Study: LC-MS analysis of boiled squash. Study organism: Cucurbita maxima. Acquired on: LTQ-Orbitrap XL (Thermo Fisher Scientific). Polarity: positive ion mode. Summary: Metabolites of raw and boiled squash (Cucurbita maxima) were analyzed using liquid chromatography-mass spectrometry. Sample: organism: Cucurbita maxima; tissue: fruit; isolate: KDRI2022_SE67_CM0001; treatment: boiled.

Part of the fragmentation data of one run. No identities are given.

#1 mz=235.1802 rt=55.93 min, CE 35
86.0457, 1000;
87.1113, 44

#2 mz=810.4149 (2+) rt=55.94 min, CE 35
665.8104, 103;
679.7815, 432;
680.4034, 124;
722.5121, 151;
736.4743, 1000;
787.7675, 121;
788.3864, 48;
793.3828, 100;
801.6829, 72;
994.3562, 50;
1065.4679, 101;
1164.4648, 262;
1165.5507, 64;
1221.5128, 107

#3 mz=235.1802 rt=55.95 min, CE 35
86.0082, 1000;
87.0472, 53

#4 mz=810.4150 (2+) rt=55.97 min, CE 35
665.9947, 171;
679.9348, 588;
722.5378, 138;
736.4883, 1000;
787.9911, 171;
793.5554, 45;
801.6739, 59;
994.3848, 49;
1065.4507, 118;
1164.4581, 258;
1165.5957, 85;
1221.4797, 125

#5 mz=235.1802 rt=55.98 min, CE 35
86.0323, 1000;
87.1025, 55

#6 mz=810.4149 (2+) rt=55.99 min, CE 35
665.8319, 123;
679.9538, 514;
722.6006, 116;
727.7359, 62;
736.4567, 1000;
787.9625, 166;
793.0915, 89;
801.6964, 69;
994.3623, 53;
1065.3799, 92;
1164.5236, 196;
1165.4337, 79;
1221.5253, 116

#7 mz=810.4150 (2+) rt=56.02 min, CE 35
665.9612, 174;
679.9594, 522;
722.5581, 156;
736.4664, 1000;
787.8549, 136;
793.4589, 66;
994.3532, 51;
1065.3689, 116;
1164.4604, 222;
1165.5107, 84;
1221.5295, 116

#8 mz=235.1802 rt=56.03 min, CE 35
86.0161, 1000;
87.1142, 52

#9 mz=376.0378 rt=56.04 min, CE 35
307.9791, 1000;
309.0010, 57

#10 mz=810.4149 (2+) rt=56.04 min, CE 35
665.9818, 157;
679.9072, 478;
722.5132, 132;
736.4570, 1000;
787.9445, 168;
793.4544, 59;
802.0339, 42;
994.3039, 53;
1065.3546, 116;
1164.4805, 236;
1165.5930, 69;
1221.4630, 113;
1222.5815, 43

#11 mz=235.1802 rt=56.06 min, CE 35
85.9923, 1000;
87.1113, 56

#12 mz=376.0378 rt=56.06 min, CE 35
307.9198, 1000;
308.9059, 65

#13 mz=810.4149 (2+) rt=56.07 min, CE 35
666.0356, 156;
679.9636, 498;
722.5522, 128;
727.6798, 48;
736.4832, 1000;
787.9711, 158;
793.0120, 82;
801.6613, 83;
994.3196, 55;
1065.3884, 94;
1164.5018, 230;
1165.5640, 54;
1221.5559, 114

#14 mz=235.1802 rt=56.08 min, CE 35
86.0172, 1000;
87.0861, 54

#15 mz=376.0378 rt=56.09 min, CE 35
307.9682, 1000;
309.0038, 75

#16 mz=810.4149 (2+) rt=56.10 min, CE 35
665.9223, 149;
679.9393, 559;
722.5435, 154;
728.0772, 42;
736.4744, 1000;
788.1111, 168;
793.4720, 74;
994.4650, 47;
1065.4342, 94;
1164.4425, 252;
1165.4169, 81;
1221.4261, 120

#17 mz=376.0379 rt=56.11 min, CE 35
307.9938, 1000;
308.9855, 59

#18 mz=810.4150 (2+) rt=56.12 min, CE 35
665.9796, 166;
679.9274, 512;
722.3659, 101;
736.4653, 1000;
787.9673, 169;
793.1660, 83;
801.7159, 54;
994.3596, 43;
1065.4238, 88;
1164.5297, 243;
1165.5474, 82;
1221.4910, 109

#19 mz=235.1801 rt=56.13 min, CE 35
86.0025, 1000;
87.0244, 53

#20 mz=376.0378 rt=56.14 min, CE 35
307.9440, 1000;
309.0097, 79

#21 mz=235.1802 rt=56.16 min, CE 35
86.0379, 1000;
87.0012, 53

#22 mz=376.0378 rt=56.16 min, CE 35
307.9200, 1000;
308.9750, 45

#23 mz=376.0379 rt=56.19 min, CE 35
307.9600, 1000;
309.0004, 71

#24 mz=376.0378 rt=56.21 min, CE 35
307.9561, 1000;
308.9722, 63

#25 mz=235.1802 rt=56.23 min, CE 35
86.0015, 1000;
87.0322, 51

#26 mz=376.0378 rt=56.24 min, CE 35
307.9391, 1000;
308.9724, 55

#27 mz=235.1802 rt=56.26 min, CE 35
85.9924, 1000;
87.1199, 50

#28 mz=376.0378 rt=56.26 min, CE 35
307.9371, 1000;
308.9527, 58

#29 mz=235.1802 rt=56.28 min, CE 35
85.9885, 1000;
87.1637, 47

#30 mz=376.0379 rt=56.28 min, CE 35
307.9200, 1000;
308.9979, 76

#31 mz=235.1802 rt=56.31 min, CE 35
86.0040, 1000;
87.0961, 54

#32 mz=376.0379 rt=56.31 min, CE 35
307.9251, 1000;
308.9872, 67

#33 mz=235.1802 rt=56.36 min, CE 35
86.0059, 1000;
87.1259, 57

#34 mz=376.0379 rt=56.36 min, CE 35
307.9592, 1000;
308.9473, 58

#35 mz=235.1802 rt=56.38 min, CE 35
86.0311, 1000;
87.0141, 59

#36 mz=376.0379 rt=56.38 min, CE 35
307.9468, 1000;
308.9384, 65

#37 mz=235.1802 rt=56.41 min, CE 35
85.9978, 1000;
87.1396, 56

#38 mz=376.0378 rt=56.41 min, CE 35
307.9393, 1000;
309.0113, 57

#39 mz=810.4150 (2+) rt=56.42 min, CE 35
665.8038, 116;
666.4338, 50;
679.9394, 550;
722.5843, 108;
736.5146, 1000;
788.0396, 185;
793.2311, 72;
801.7925, 59;
1065.3914, 97;
1164.4735, 201;
1165.5602, 85;
1221.5146, 101;
1222.6204, 41

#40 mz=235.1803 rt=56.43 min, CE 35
86.0125, 1000;
87.0139, 47

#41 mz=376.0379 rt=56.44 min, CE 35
307.9218, 1000

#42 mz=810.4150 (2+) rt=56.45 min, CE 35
665.9978, 154;
679.9617, 602;
722.5193, 152;
727.6642, 48;
736.4745, 1000;
787.9686, 182;
793.0666, 80;
801.6714, 81;
994.4133, 64;
1065.4098, 113;
1164.4535, 267;
1165.5061, 68;
1221.5107, 120

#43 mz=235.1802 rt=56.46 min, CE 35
86.0163, 1000;
87.0570, 48

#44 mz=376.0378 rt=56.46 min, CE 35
307.9293, 1000;
308.9348, 74

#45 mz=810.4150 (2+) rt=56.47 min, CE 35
665.9428, 152;
679.9154, 595;
722.5586, 128;
736.4950, 1000;
787.8868, 130;
793.1440, 73;
801.7706, 65;
994.3124, 57;
1065.4094, 99;
1164.4473, 232;
1165.4561, 83;
1221.5574, 127

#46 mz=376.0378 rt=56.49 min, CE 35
307.9557, 1000;
308.9975, 51

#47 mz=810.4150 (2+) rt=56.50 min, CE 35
666.0316, 156;
680.0021, 593;
722.5211, 118;
727.6096, 45;
736.5027, 1000;
788.0502, 180;
793.4473, 72;
801.6695, 52;
1065.3850, 87;
1066.4539, 48;
1164.4523, 227;
1165.4797, 109;
1221.4240, 94;
1222.5117, 71

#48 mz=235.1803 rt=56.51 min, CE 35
86.0347, 1000;
87.0980, 54

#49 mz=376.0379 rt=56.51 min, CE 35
307.9551, 1000;
308.8843, 56

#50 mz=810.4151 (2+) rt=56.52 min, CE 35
665.7769, 110;
679.7781, 404;
680.4299, 100;
722.4916, 133;
736.4370, 1000;
787.8401, 129;
788.4908, 54;
793.1110, 85;
801.6597, 65;
994.3594, 54;
1065.4091, 90;
1164.5339, 241;
1165.6256, 70;
1221.5079, 108

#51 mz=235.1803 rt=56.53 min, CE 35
86.0300, 1000;
87.1272, 50

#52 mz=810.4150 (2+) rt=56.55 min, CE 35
665.9975, 146;
679.9419, 559;
722.5228, 129;
727.6427, 46;
736.4990, 1000;
787.7455, 124;
788.4012, 71;
793.4643, 47;
801.6550, 69;
994.2895, 53;
1065.3752, 107;
1164.4620, 270;
1165.4788, 86;
1221.4270, 113

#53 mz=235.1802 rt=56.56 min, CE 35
85.9875, 1000;
87.0898, 48

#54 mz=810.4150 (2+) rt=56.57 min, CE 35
665.8353, 122;
666.5980, 40;
679.9096, 529;
722.5977, 141;
727.7513, 51;
736.4865, 1000;
788.0013, 170;
793.1353, 80;
801.7200, 62;
1065.3997, 80;
1164.5044, 233;
1165.5267, 55;
1221.5242, 140

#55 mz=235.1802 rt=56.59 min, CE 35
85.9848, 1000;
87.1507, 52

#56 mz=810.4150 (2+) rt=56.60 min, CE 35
665.9694, 134;
679.7849, 376;
680.4129, 128;
722.6607, 130;
736.4374, 1000;
788.0128, 173;
793.1124, 77;
801.9205, 42;
994.3276, 65;
1065.3579, 82;
1164.5203, 245;
1165.5205, 61;
1221.4363, 113;
1222.5493, 45

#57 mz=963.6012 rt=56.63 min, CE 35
683.3758, 1000

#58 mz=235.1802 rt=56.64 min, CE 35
86.0479, 1000;
87.0339, 53

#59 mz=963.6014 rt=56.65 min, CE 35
683.3808, 1000

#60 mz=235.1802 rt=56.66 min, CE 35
85.9942, 1000;
87.1212, 56

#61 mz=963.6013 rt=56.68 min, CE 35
683.3846, 1000

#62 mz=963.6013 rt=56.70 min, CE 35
683.4078, 1000;
684.4170, 281

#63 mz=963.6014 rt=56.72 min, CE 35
683.3849, 1000;
684.3689, 271

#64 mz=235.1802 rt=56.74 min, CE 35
86.0070, 1000;
87.1413, 55

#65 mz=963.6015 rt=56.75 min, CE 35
683.3436, 1000

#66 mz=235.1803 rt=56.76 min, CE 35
85.9909, 1000;
87.0363, 48

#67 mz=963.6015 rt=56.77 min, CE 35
683.4092, 1000;
684.3519, 296

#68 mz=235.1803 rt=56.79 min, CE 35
86.0335, 1000;
87.1258, 48

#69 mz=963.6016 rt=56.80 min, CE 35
683.3514, 1000;
684.3762, 290

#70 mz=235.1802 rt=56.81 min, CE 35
86.0277, 1000;
87.0172, 45

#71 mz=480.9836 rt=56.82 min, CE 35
438.0012, 392;
439.0893, 162;
439.9984, 1000;
440.9978, 142;
455.2813, 141;
457.2420, 341

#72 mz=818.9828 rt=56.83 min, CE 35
345.9002, 199;
347.9985, 150;
437.9989, 91;
439.1584, 77;
440.0223, 677;
441.1786, 231;
441.9637, 1000;
443.0385, 111;
444.0197, 231;
457.3844, 99;
458.3120, 85;
459.4359, 195;
533.9533, 95;
535.9313, 128

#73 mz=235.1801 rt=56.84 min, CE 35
86.0054, 1000;
87.0558, 56

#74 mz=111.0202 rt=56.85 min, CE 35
51.0164, 120;
108.0805, 1000

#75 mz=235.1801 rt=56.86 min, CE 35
86.0343, 1000;
87.0445, 44

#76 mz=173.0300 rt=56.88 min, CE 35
131.9301, 1000;
149.8566, 54

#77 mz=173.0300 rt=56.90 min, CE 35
131.9485, 1000;
149.8810, 53

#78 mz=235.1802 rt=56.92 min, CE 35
86.0376, 1000;
87.0238, 55

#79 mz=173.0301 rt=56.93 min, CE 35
131.9733, 1000;
149.8752, 59

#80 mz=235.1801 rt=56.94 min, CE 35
86.0017, 1000;
87.0349, 54

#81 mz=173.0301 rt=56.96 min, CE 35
131.9370, 1000;
150.0119, 40

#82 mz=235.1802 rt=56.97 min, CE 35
86.0140, 1000;
87.0063, 58

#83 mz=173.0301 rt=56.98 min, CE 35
131.9639, 1000;
149.8751, 65

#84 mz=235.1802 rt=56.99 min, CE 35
86.0234, 1000;
87.0955, 54

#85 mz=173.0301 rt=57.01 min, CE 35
131.9601, 1000;
150.0146, 49
